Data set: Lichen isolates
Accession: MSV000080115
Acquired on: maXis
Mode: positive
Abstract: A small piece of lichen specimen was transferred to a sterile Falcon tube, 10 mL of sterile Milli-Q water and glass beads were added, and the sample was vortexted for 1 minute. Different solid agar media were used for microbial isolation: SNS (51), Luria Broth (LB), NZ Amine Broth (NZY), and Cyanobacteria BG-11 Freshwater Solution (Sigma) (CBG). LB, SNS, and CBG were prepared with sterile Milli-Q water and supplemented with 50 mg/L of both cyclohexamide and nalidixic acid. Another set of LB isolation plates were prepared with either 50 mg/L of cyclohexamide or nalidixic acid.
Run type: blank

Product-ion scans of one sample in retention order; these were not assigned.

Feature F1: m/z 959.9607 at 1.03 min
# Peak m/z;RelativeIntensity
113.105;7
240.241;7
386.198;8
592.741;7
597.436;12
699.642;8
766.704;9
848.737;11
857.212;10
959.967;100

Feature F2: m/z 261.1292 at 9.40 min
# Peak m/z;RelativeIntensity
93.001;8
162.008;6
171.037;5
183.911;7
188.017;6
200.947;7
231.957;7
241.023;7
258.862;7
261.130;100

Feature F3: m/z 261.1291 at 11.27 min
# Peak m/z;RelativeIntensity
161.084;6
171.983;7
207.876;6
220.878;5
220.907;5
235.860;5
245.896;9
246.914;5
259.133;22
261.131;100

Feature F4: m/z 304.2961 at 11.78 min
# Peak m/z;RelativeIntensity
126.113;58
174.117;55
196.168;60
212.232;100
225.256;59
242.937;74
262.857;58
280.808;62
301.975;60
302.282;85

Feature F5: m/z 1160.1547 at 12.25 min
# Peak m/z;RelativeIntensity
99.082;6
110.124;7
205.941;8
239.163;100
239.237;6
240.170;10
732.928;7
915.766;9
926.531;7
943.989;35

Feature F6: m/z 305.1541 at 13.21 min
# Peak m/z;RelativeIntensity
112.045;8
198.901;7
205.153;8
207.130;8
235.276;10
263.897;7
264.910;7
279.905;8
303.140;48
305.155;100

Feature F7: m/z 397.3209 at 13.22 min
# Peak m/z;RelativeIntensity
145.042;8
147.024;7
157.038;7
201.176;8
279.020;9
327.037;8
333.177;8
379.320;7
381.321;7
397.322;100

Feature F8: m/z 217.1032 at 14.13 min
# Peak m/z;RelativeIntensity
120.022;5
141.001;5
147.010;5
172.203;8
174.861;5
215.138;6
217.104;100

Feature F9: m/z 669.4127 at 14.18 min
# Peak m/z;RelativeIntensity
192.128;7
199.101;7
227.130;7
294.929;7
512.300;7
589.365;8
612.126;7
630.412;7
650.940;8
669.414;100

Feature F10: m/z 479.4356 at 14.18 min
# Peak m/z;RelativeIntensity
321.326;37
322.324;13
403.349;14
407.388;11
425.268;11
461.429;35
463.421;17
463.456;16
477.425;15
479.436;100

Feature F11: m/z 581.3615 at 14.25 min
# Peak m/z;RelativeIntensity
112.047;9
155.064;7
184.884;10
337.862;7
379.140;10
380.222;8
383.794;8
440.950;10
451.777;7
581.368;100

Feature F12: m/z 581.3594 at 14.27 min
# Peak m/z;RelativeIntensity
140.097;5
226.952;4
284.133;5
300.172;5
309.891;4
357.342;4
375.196;6
516.747;5
578.439;5
581.366;100
